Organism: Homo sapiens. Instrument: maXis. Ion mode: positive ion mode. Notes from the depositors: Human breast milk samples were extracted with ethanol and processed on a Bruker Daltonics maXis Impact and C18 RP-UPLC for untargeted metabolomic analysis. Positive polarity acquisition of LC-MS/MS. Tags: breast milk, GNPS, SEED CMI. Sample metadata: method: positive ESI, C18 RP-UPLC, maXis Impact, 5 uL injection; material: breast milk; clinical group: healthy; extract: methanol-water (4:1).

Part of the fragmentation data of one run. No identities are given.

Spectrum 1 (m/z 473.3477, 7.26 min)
[109.1015,116]
[167.0238,298]
[189.1146,164]
[211.2060,122]
[217.1260,319]
[223.0477,442]
[267.1605,280]
[285.1737,278]
[285.2408,89]
[289.1220,92]
[303.1850,999]
[321.1931,154]
[322.2298,359]
[339.1915,89]
[355.2159,89]
[359.2095,214]
[377.2252,317]
[378.2229,141]

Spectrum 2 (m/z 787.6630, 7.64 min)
[184.0733,999]
[337.2038,153]
[338.2070,76]
[341.1780,52]
[377.2614,69]
[393.2328,68]
[394.2366,48]
[603.5429,171]
[604.5397,92]

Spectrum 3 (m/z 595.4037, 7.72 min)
[317.1795,763]
[318.1855,137]
[319.1563,56]
[335.1891,999]
[336.1911,189]

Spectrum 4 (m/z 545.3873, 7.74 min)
[317.1792,780]
[318.1856,111]
[335.1882,999]
[336.1944,279]

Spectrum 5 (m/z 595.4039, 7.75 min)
[301.1996,41]
[317.1780,838]
[318.1804,247]
[319.1628,60]
[335.1898,999]
[336.1892,308]
[337.1884,46]

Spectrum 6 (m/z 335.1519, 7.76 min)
[131.0049,112]
[140.9846,216]
[148.9882,115]
[153.0064,109]
[155.0006,119]
[165.0045,233]
[167.0002,153]
[171.0056,110]
[174.9928,176]
[175.0253,152]
[183.0278,116]
[189.0058,126]
[191.0023,113]
[203.0316,153]
[211.0233,114]
[225.0372,133]
[317.1798,999]
[319.1905,118]

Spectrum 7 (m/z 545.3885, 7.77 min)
[317.1787,611]
[318.1818,90]
[335.1881,999]
[336.1913,130]

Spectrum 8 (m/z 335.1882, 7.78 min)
[128.9851,169]
[131.0019,103]
[139.0067,137]
[140.9820,97]
[149.0083,153]
[150.9871,115]
[156.9896,139]
[158.9949,90]
[163.0174,91]
[165.0092,158]
[170.9920,92]
[185.0098,108]
[189.0039,160]
[281.0956,112]
[317.1786,669]
[318.1834,236]
[333.1459,131]
[335.1875,999]

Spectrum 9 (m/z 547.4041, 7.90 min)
[293.1780,249]
[294.1827,58]
[311.1887,999]
[312.1928,180]
[329.2000,890]
[330.2059,199]

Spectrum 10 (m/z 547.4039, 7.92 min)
[293.1789,428]
[295.1866,54]
[311.1897,999]
[312.1921,145]
[313.2055,67]
[329.1986,863]
[330.1968,149]
[494.0161,42]

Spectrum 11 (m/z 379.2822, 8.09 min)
[84.9633,78]
[125.0019,80]
[142.0286,80]
[142.9956,92]
[144.9786,116]
[174.9930,68]
[183.0294,121]
[189.0063,115]
[203.0182,76]
[207.0659,93]
[217.0146,70]
[227.0455,79]
[229.0360,67]
[233.0970,68]
[241.0644,82]
[337.1729,97]
[337.2052,80]
[379.2780,999]

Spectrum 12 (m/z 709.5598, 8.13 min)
[353.2663,359]
[354.2722,57]
[379.2817,999]
[380.2848,247]

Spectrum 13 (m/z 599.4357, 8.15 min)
[319.1936,260]
[320.1990,51]
[337.2056,999]
[338.2114,200]
[355.2168,195]
[356.2197,60]

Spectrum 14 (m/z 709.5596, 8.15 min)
[337.1688,72]
[339.1646,46]
[353.2658,384]
[354.2707,109]
[379.2814,999]
[380.2836,272]

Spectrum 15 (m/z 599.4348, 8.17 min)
[319.1946,245]
[320.1993,42]
[337.2041,999]
[338.2075,173]
[355.2178,164]

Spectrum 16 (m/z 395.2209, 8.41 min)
[116.9828,280]
[130.9992,247]
[143.0010,244]
[148.9647,185]
[156.9781,157]
[158.9934,191]
[170.9944,303]
[173.0097,249]
[174.9936,688]
[176.9861,246]
[177.0082,235]
[181.0531,152]
[185.0092,243]
[189.0054,999]
[191.0013,179]
[191.0183,174]
[203.0222,232]
[367.1997,218]

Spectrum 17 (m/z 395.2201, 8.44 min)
[116.9754,384]
[148.9632,223]
[156.9810,221]
[158.9947,234]
[170.9926,313]
[171.0348,179]
[173.0082,431]
[174.9890,814]
[176.9858,249]
[177.0027,227]
[181.0538,329]
[184.0752,190]
[185.0138,297]
[189.0051,999]
[199.0238,168]
[213.0375,173]
[331.1765,199]
[367.1949,292]

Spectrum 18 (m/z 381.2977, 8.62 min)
[131.0017,475]
[140.9853,273]
[142.9995,388]
[149.0089,366]
[151.0070,234]
[156.9798,244]
[157.0172,418]
[170.9954,204]
[172.9894,250]
[174.9895,863]
[181.0502,407]
[185.0110,510]
[187.0067,226]
[189.0063,999]
[199.0248,307]
[203.0217,615]
[205.0160,268]
[381.2983,403]

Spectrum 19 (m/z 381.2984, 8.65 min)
[131.0009,247]
[132.9956,165]
[140.9834,424]
[142.9967,226]
[153.0199,258]
[157.0147,242]
[159.0121,174]
[161.0117,219]
[170.9953,175]
[174.9897,506]
[176.9846,215]
[185.0101,618]
[189.0055,999]
[191.0023,209]
[199.0269,307]
[203.0225,407]
[205.0146,149]
[381.2961,181]

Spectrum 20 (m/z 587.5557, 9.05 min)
[126.9817,65]
[165.0162,74]
[184.0706,72]
[194.9875,55]
[215.0755,54]
[272.9108,50]
[299.1386,486]
[300.1388,183]
[447.4002,57]
[449.3040,51]
[506.3555,54]
[506.8132,52]
[523.7351,54]
[587.5477,999]

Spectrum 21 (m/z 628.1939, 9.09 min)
[223.0652,493]
[224.0652,162]
[225.0464,255]
[266.9958,107]
[281.0548,120]
[285.0101,417]
[298.0810,118]
[299.0616,613]
[300.0630,215]
[303.0203,160]
[355.0715,999]
[356.0756,435]
[357.0641,304]
[359.0277,304]
[360.0320,168]
[371.1027,187]
[372.1046,118]
[374.0831,131]

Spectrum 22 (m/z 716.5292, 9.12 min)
[81.0708,52]
[110.1068,76]
[138.9050,43]
[217.8773,46]
[239.2401,46]
[265.1525,47]
[306.2642,52]
[313.2686,76]
[337.0988,52]
[337.2675,49]
[417.1960,43]
[454.7273,44]
[498.5413,55]
[575.5046,999]
[576.5115,280]
[577.5248,152]
[578.5159,96]
[603.5490,44]

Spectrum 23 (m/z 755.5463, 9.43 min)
[117.0909,49]
[184.0737,999]
[185.0773,68]
[233.1715,55]
[284.8083,40]
[361.2772,44]
[389.2552,44]
[390.2671,43]
[447.2969,72]
[505.3322,55]
[563.3899,72]
[621.4177,102]
[679.4766,48]

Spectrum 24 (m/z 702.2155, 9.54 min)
[167.0563,152]
[184.0738,692]
[223.0645,343]
[224.0685,115]
[225.0455,323]
[281.0551,157]
[285.0100,356]
[299.0637,644]
[300.0651,125]
[301.0607,146]
[355.0724,999]
[356.0754,209]
[357.0687,220]
[359.0295,637]
[360.0301,169]
[371.1033,144]
[373.0771,126]
[429.0914,121]

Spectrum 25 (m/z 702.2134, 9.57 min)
[167.0564,244]
[184.0742,634]
[223.0644,788]
[225.0448,412]
[281.0550,183]
[285.0109,415]
[299.0628,548]
[300.0617,303]
[303.0187,209]
[341.0226,209]
[355.0721,999]
[356.0721,255]
[359.0282,504]
[360.0281,199]
[361.0299,213]
[371.1003,335]
[373.1040,163]
[429.0887,272]

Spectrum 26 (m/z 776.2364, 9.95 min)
[167.0582,155]
[223.0639,286]
[225.0419,131]
[281.0502,193]
[285.0107,212]
[297.0855,126]
[299.0629,463]
[300.0643,125]
[301.0586,123]
[355.0708,999]
[356.0718,479]
[357.0679,192]
[359.0326,423]
[371.0992,218]
[372.1026,182]
[373.0852,209]
[429.0920,170]
[430.0976,120]

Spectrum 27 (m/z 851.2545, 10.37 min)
[167.0552,94]
[223.0642,140]
[225.0384,173]
[281.0510,125]
[285.0116,219]
[299.0606,393]
[300.0598,180]
[341.0237,102]
[355.0698,999]
[356.0723,325]
[357.0644,274]
[359.0312,519]
[360.0310,132]
[371.1028,219]
[372.0975,102]
[373.0844,169]
[429.0863,286]
[445.1211,127]

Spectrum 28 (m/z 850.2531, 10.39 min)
[223.0610,255]
[225.0407,82]
[281.0516,133]
[285.0068,198]
[299.0623,446]
[300.0682,87]
[341.0164,115]
[355.0703,999]
[356.0724,243]
[357.0604,124]
[359.0258,449]
[371.1029,368]
[372.1041,149]
[373.0981,91]
[374.0901,100]
[429.0902,203]
[430.0934,99]
[446.1260,82]
